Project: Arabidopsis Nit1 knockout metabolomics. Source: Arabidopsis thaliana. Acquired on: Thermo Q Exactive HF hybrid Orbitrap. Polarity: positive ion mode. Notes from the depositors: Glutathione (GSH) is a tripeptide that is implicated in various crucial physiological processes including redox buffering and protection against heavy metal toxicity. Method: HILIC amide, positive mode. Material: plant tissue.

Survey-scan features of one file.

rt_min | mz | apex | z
6.53 | 330.1760 | 5.6e6 | 1
6.53 | 391.0907 | 3.4e6 | -
6.53 | 118.0863 | 3.3e6 | -
6.53 | 397.1724 | 3.1e6 | -
6.53 | 181.0530 | 2.9e6 | 1
6.53 | 411.1877 | 2.7e6 | -
6.53 | 245.0592 | 2.1e6 | 1
6.53 | 151.0965 | 1.8e6 | -
6.53 | 285.1230 | 1.8e6 | -
6.53 | 375.1167 | 1.4e6 | -
6.53 | 371.0767 | 1.1e6 | -
6.53 | 548.1909 | 1.1e6 | -
6.53 | 313.1502 | 9.8e5 | -
6.53 | 174.0762 | 9.7e5 | -
6.54 | 285.1481 | 4.9e6 | 1
6.54 | 442.2185 | 3.3e6 | 1
6.54 | 249.0871 | 2.0e6 | 1
6.54 | 129.0659 | 1.6e6 | -
6.54 | 438.1973 | 1.4e6 | -
6.54 | 355.1185 | 1.3e6 | -
6.54 | 464.1680 | 1.3e6 | 1
6.54 | 88.2817 | 1.1e6 | -
6.54 | 147.0764 | 1.0e6 | -
6.54 | 486.2368 | 9.6e5 | -
6.55 | 441.1790 | 3.0e6 | 1
6.55 | 74.0965 | 2.3e6 | -
6.55 | 193.1258 | 1.4e6 | -
6.56 | 73.0649 | 2.7e6 | -
6.56 | 118.0652 | 2.0e6 | -
6.56 | 700.2819 | 1.9e6 | 1
6.56 | 196.0555 | 1.3e6 | -
6.56 | 72.0809 | 1.0e6 | -
6.56 | 381.1402 | 8.3e6 | 1
6.56 | 96.0808 | 7.5e6 | 1
6.56 | 184.1156 | 7.5e6 | 1
6.56 | 234.0982 | 5.1e6 | 1
6.56 | 138.1278 | 4.8e6 | 1
6.56 | 185.1234 | 4.1e6 | 1
6.56 | 136.1122 | 3.5e6 | 1
6.56 | 103.5382 | 3.0e6 | -
6.56 | 539.1765 | 2.2e6 | 1
6.56 | 103.5404 | 1.9e6 | -
6.56 | 63.0258 | 1.7e6 | -
6.56 | 170.0999 | 1.6e6 | -
6.56 | 134.0965 | 1.4e6 | -
6.56 | 110.0965 | 1.2e6 | -
6.56 | 63.0268 | 1.2e6 | -
6.56 | 356.1453 | 1.1e6 | -
6.56 | 323.1238 | 1.1e6 | 1
6.58 | 180.0691 | 1.3e6 | -
6.59 | 202.1261 | 8.4e6 | 1
6.59 | 88.0758 | 5.8e6 | -
6.59 | 358.1499 | 4.8e6 | 1
6.59 | 179.1067 | 3.2e6 | 1
6.59 | 163.1118 | 1.2e6 | -
6.59 | 341.1235 | 1.1e6 | 1
6.60 | 443.2980 | 6.2e6 | 1
6.60 | 402.1398 | 1.5e6 | 1
6.62 | 339.1190 | 8.6e6 | 1
6.62 | 490.1923 | 1.1e6 | 1
6.62 | 222.0432 | 1.1e6 | -
6.63 | 441.1031 | 4.4e6 | 1
6.63 | 524.1769 | 3.6e6 | 1
6.63 | 355.1179 | 1.9e6 | 1
6.63 | 111.0917 | 1.2e6 | -
6.63 | 325.1071 | 1.0e6 | 1
6.63 | 235.1113 | 1.7e6 | 1
6.64 | 239.1127 | 1.0e6 | -
6.65 | 88.0758 | 6.9e6 | -
6.65 | 176.0741 | 5.8e6 | 1
6.65 | 145.1085 | 5.4e6 | 1
6.65 | 240.0716 | 2.7e6 | -
6.65 | 161.0632 | 2.7e6 | -
6.65 | 362.1086 | 2.4e6 | -
6.65 | 256.1392 | 1.7e6 | -
6.65 | 305.0869 | 1.6e6 | 1
6.65 | 130.0864 | 1.4e6 | -
6.65 | 160.0605 | 1.4e6 | -
6.65 | 198.0873 | 1.2e6 | -
6.65 | 210.0611 | 1.2e6 | -
6.65 | 183.0289 | 1.2e6 | -
6.65 | 174.0221 | 1.0e6 | -
6.65 | 196.0746 | 1.0e6 | -
6.65 | 84.0809 | 9.6e5 | -
6.65 | 146.0601 | 6.8e6 | 1
6.65 | 130.0500 | 5.3e6 | 1
6.65 | 352.1605 | 4.2e6 | -
6.65 | 240.1456 | 3.5e6 | 1
6.65 | 191.0851 | 3.2e6 | 1
6.65 | 199.0635 | 2.6e6 | -
6.65 | 185.0446 | 2.5e6 | -
6.65 | 240.1014 | 2.4e6 | -
6.65 | 148.0791 | 1.6e6 | -
6.65 | 303.1452 | 1.4e6 | 1
6.65 | 386.1448 | 1.3e6 | -
6.65 | 84.9113 | 1.2e6 | -
6.65 | 170.1176 | 1.2e6 | -
6.65 | 128.0706 | 1.0e6 | -
6.65 | 192.0505 | 1.0e6 | -
6.65 | 190.1075 | 9.8e5 | 1
6.66 | 332.1342 | 5.6e6 | 1
6.66 | 265.1120 | 4.0e6 | 1
6.66 | 431.0015 | 3.5e6 | -
6.66 | 118.0863 | 3.0e6 | -
6.66 | 471.1766 | 2.3e6 | 1
6.66 | 91.0290 | 2.1e6 | -
6.66 | 302.1493 | 1.8e6 | 2
6.66 | 84.0445 | 1.6e6 | -
6.66 | 432.9983 | 1.4e6 | -
6.66 | 111.0918 | 1.3e6 | -
6.66 | 91.0308 | 1.1e6 | -
6.66 | 378.1398 | 1.1e6 | -
6.67 | 369.0794 | 6.2e6 | 1
6.67 | 212.1283 | 5.3e6 | -
6.67 | 548.2131 | 2.3e6 | 1
6.67 | 197.1730 | 2.1e6 | -
6.67 | 191.1431 | 1.4e6 | -
6.67 | 588.2654 | 1.3e6 | 1
6.67 | 335.0609 | 1.2e6 | -
6.67 | 100.1121 | 1.1e6 | -
6.67 | 560.2342 | 9.7e5 | 1
6.68 | 424.2114 | 5.5e6 | 1
6.68 | 230.1524 | 2.7e6 | -
6.68 | 183.1493 | 1.3e6 | -
6.68 | 84.0445 | 1.5e6 | -
6.69 | 339.1190 | 7.7e6 | 1
6.69 | 88.0758 | 7.0e6 | -
6.69 | 384.1769 | 4.2e6 | 1
6.69 | 74.0965 | 3.5e6 | -
6.69 | 95.0604 | 3.2e6 | 1
6.69 | 234.0198 | 3.1e6 | -
6.69 | 355.1867 | 1.5e6 | -
6.70 | 377.0749 | 2.6e6 | -
6.70 | 267.1109 | 2.5e6 | -
6.70 | 338.1381 | 1.9e6 | -
6.70 | 160.0758 | 1.2e6 | -
6.70 | 292.1327 | 9.8e5 | -
6.71 | 276.1379 | 6.3e6 | 1
6.71 | 95.0605 | 5.5e6 | 1
6.71 | 144.0788 | 2.3e6 | -
6.71 | 328.1870 | 1.4e6 | -
6.71 | 720.3345 | 1.2e6 | 1
6.71 | 81.0447 | 1.1e6 | -
6.71 | 74.0965 | 3.8e6 | 1
6.71 | 343.0429 | 1.4e6 | -
6.71 | 248.0355 | 1.1e6 | -
6.72 | 210.0797 | 2.3e6 | -
6.72 | 112.8958 | 2.3e6 | -
6.72 | 385.1067 | 1.2e6 | 1
6.72 | 113.1074 | 1.0e6 | -
6.73 | 129.1387 | 1.9e6 | 1
6.74 | 132.1213 | 4.5e6 | 1
6.74 | 169.0739 | 5.8e6 | 1
6.74 | 188.0707 | 5.1e6 | 1
6.74 | 396.1505 | 2.3e6 | 1
6.74 | 603.2036 | 2.2e6 | 1
6.74 | 281.0092 | 2.0e6 | -
6.74 | 243.0532 | 1.7e6 | 1
6.74 | 321.0949 | 1.7e6 | -
6.74 | 417.0797 | 1.2e6 | -
6.74 | 156.0422 | 1.0e6 | -
6.75 | 506.2059 | 2.8e6 | 1
6.75 | 325.9596 | 1.6e6 | 1
6.75 | 103.0543 | 1.4e6 | 1
6.75 | 409.9210 | 1.0e6 | -
6.77 | 317.1548 | 4.5e6 | 2
6.77 | 380.2184 | 1.6e6 | 1
6.78 | 76.0758 | 1.9e6 | -
6.78 | 581.1637 | 1.4e6 | 1
6.78 | 560.2344 | 1.2e6 | 1
6.81 | 299.1162 | 3.6e6 | 1
6.81 | 137.0632 | 3.3e6 | 1
6.83 | 163.0900 | 2.0e6 | 1
6.83 | 443.0951 | 1.5e6 | 1
6.83 | 422.1659 | 1.0e6 | 1
6.84 | 304.0793 | 9.7e5 | -
6.86 | 160.1081 | 8.2e6 | 1
6.87 | 144.1020 | 2.4e6 | -
6.88 | 208.0138 | 7.4e6 | 1
6.88 | 518.0588 | 4.9e6 | 1
6.88 | 182.0579 | 4.8e6 | 1
6.88 | 400.1461 | 4.1e6 | 1
6.88 | 86.0965 | 3.1e6 | 1
6.88 | 438.1020 | 2.9e6 | 1
6.88 | 291.9751 | 1.5e6 | -
6.88 | 242.0613 | 3.5e6 | 1
6.88 | 238.0931 | 2.7e6 | -
6.88 | 639.9762 | 1.8e6 | 1
6.88 | 240.0820 | 1.3e6 | -
6.89 | 123.9279 | 2.1e6 | -
6.89 | 204.1055 | 1.1e6 | -
6.90 | 79.9898 | 1.7e6 | -
6.90 | 409.1293 | 9.6e5 | -
6.92 | 307.0790 | 1.2e6 | 1
6.92 | 124.9281 | 1.0e6 | -
6.94 | 229.0661 | 1.6e6 | -
6.95 | 210.8823 | 1.5e6 | -
6.95 | 392.0746 | 1.0e6 | 1
6.96 | 546.7282 | 1.4e6 | -
6.96 | 72.7101 | 1.3e6 | -
